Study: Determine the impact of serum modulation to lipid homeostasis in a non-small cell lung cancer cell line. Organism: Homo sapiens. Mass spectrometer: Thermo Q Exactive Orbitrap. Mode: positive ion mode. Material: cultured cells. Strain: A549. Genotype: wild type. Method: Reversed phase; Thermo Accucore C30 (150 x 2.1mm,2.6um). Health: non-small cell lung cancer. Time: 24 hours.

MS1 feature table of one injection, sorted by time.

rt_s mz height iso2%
1149 587.535 1.9e5 -
1149 762.658 1.8e5 -
1149 743.668 1.5e5 -
1149 611.539 1.3e5 -
1149 592.490 1.1e5 -
1149 765.669 9.7e4 -
1149 523.472 9.5e4 -
1149 595.562 9.5e4 -
1149 614.552 9.2e4 -
1150 735.641 2.7e5 -
1150 1114.354 2.6e5 107
1150 737.647 2.0e5 -
1150 597.568 1.3e5 -
1150 726.610 1.1e5 -
1150 599.575 8.8e4 -
1150 584.524 8.4e4 -
1150 742.572 7.8e4 -
1150 593.556 7.1e4 -
1150 596.565 6.6e4 -
1150 781.585 1.6e5 -
1150 745.675 1.1e5 -
1150 314.268 8.4e4 -
1150 602.524 8.4e4 -
1150 578.658 7.2e4 -
1150 589.479 6.7e4 -
1150 783.591 6.6e4 -
1150 972.248 6.4e4 -
1150 342.299 6.2e4 -
1151 754.633 2.8e5 -
1151 778.574 1.7e5 -
1151 741.661 1.6e5 -
1151 618.507 1.0e5 -
1151 740.658 7.7e4 -
1151 924.269 7.1e4 -
1151 491.374 7.0e4 -
1151 313.273 6.7e4 -
1151 729.622 2.6e5 -
1151 396.420 8.7e4 -
1151 322.295 7.0e4 -
1151 610.540 6.8e4 -
1151 747.680 6.6e4 -
1152 763.662 1.9e5 -
1152 728.619 1.4e5 -
1152 670.562 1.4e5 -
1152 727.615 1.3e5 -
1152 304.248 7.9e4 -
1152 763.416 6.3e4 -
1152 718.385 6.1e4 -
1153 818.225 1.9e5 55
1153 613.550 1.6e5 -
1153 1134.291 1.1e5 -
1153 497.259 6.6e4 -
1153 1131.293 2.8e5 58
1153 461.446 8.7e4 -
1153 797.588 8.5e4 -
1153 439.414 7.3e4 -
1153 788.574 6.7e4 -
1153 337.075 6.2e4 -
1154 1130.292 2.4e5 -
1155 456.441 9.9e4 -
1155 799.595 8.8e4 -
1155 446.119 7.5e4 -
1155 601.522 6.8e4 -
1156 294.191 6.4e4 -
1156 792.551 1.5e5 -
1157 551.551 2.4e5 -
1157 773.580 1.7e5 -
1157 730.567 6.1e4 -
1157 600.519 1.7e5 -
1158 313.180 6.5e4 -
1158 376.233 6.4e4 -
1158 360.150 6.0e4 -
1158 516.292 6.0e4 -
1160 972.247 6.1e4 -
1160 791.695 1.2e5 -
1160 313.273 7.7e4 -
1160 519.138 6.3e4 -
1160 809.664 6.0e4 -
1161 609.592 1.1e5 -
1161 542.391 6.5e4 -
1161 572.307 6.4e4 -
1161 586.336 7.9e4 -
1161 394.243 6.6e4 -
1161 452.249 6.4e4 -
1162 839.620 1.3e5 -
1162 826.673 1.1e5 -
1162 790.692 1.0e5 -
1162 349.205 9.8e4 -
1163 775.594 2.1e5 70
1163 720.554 1.8e5 -
1163 822.659 1.4e5 -
1163 787.592 9.8e4 -
1163 826.651 7.3e4 -
1163 822.637 2.7e5 -
1163 1070.327 1.5e5 74
1163 837.617 1.0e5 -
1163 499.366 7.2e4 -
1164 789.690 2.5e5 -
1164 868.555 8.7e4 -
1164 304.248 8.7e4 -
1164 896.296 6.8e4 -
1164 535.502 6.6e4 -
1164 823.641 2.8e5 -
1164 759.637 2.4e5 -
1164 825.648 1.9e5 -
1164 815.705 1.6e5 -
1164 824.666 9.8e4 -
1164 829.583 7.3e4 -
1165 815.681 2.3e5 -
1165 811.693 2.2e5 89
1165 774.599 2.1e5 -
1165 763.627 1.9e5 -
1165 827.676 1.8e5 82
1165 608.559 1.8e5 -
1165 836.612 1.8e5 -
1165 833.649 1.5e5 -
1165 784.584 1.5e5 -
1165 825.669 1.3e5 -
1165 816.617 1.1e5 -
1165 864.647 9.2e4 -
1165 826.571 9.1e4 -
1165 332.331 8.4e4 -
1165 804.488 7.9e4 -
1165 841.628 7.9e4 -
1165 240.232 7.7e4 -
1165 425.310 7.6e4 -
1165 867.657 7.3e4 -
1165 763.415 6.7e4 -
1165 848.514 6.0e4 -
1165 821.634 1.7e5 -
1165 883.251 1.3e5 -
1165 831.689 1.1e5 -
1165 268.978 9.7e4 -
1165 827.654 9.2e4 -
1165 415.036 8.6e4 -
1165 1100.273 7.2e4 -
1165 311.163 6.9e4 -
1166 824.644 1.6e5 -
1166 793.542 1.2e5 -
1166 823.662 1.2e5 -
1166 778.573 1.2e5 -
1166 357.066 1.1e5 -
1166 780.590 1.1e5 -
1166 817.689 1.0e5 -
1166 760.463 8.5e4 -
1166 542.390 8.4e4 -
1166 851.251 8.0e4 -
1166 607.457 7.5e4 -
1166 859.249 7.2e4 -
1166 607.391 7.0e4 -
1166 283.169 6.8e4 -
1166 597.222 6.7e4 -
1167 815.615 2.7e5 -
1167 814.678 2.1e5 -
1167 815.213 1.5e5 65
1167 798.625 1.3e5 -
1167 816.687 1.2e5 -
1167 694.328 8.9e4 -
1167 460.275 7.1e4 -
1167 345.067 7.0e4 -
1167 716.558 2.3e5 -
1167 577.125 1.3e5 -
1167 884.251 1.2e5 -
1167 799.181 1.2e5 -
1167 684.577 1.0e5 -
1168 873.266 1.3e5 -
1168 582.206 8.7e4 -
1168 528.373 8.6e4 -
1168 778.230 8.5e4 -
1168 906.672 8.1e4 -
1168 285.009 8.1e4 -
1168 783.601 7.9e4 -
1168 718.384 7.2e4 -
1168 716.200 7.0e4 -
1168 1036.261 8.0e4 -
1168 519.489 7.3e4 -
1168 710.517 6.6e4 -
1168 366.285 6.3e4 -
1169 341.156 7.1e4 -
1170 840.647 1.2e5 -
1171 1188.371 2.6e5 98
1171 416.373 9.4e4 -
1171 520.395 6.7e4 -
1171 1368.381 6.0e4 -
1172 796.585 1.3e5 -
1172 738.734 9.1e4 -
1172 845.664 8.5e4 -
1172 572.522 6.8e4 -
1172 844.661 6.8e4 -
1172 499.367 6.6e4 -
1172 787.662 8.0e4 -
1174 294.191 6.8e4 -
1174 1204.311 2.1e5 -
1174 568.533 1.4e5 -
1174 624.502 1.1e5 -
1174 425.311 7.0e4 -
1175 631.603 1.8e5 -
1175 316.289 1.3e5 -
1175 843.656 9.1e4 -
1175 304.299 6.2e4 -
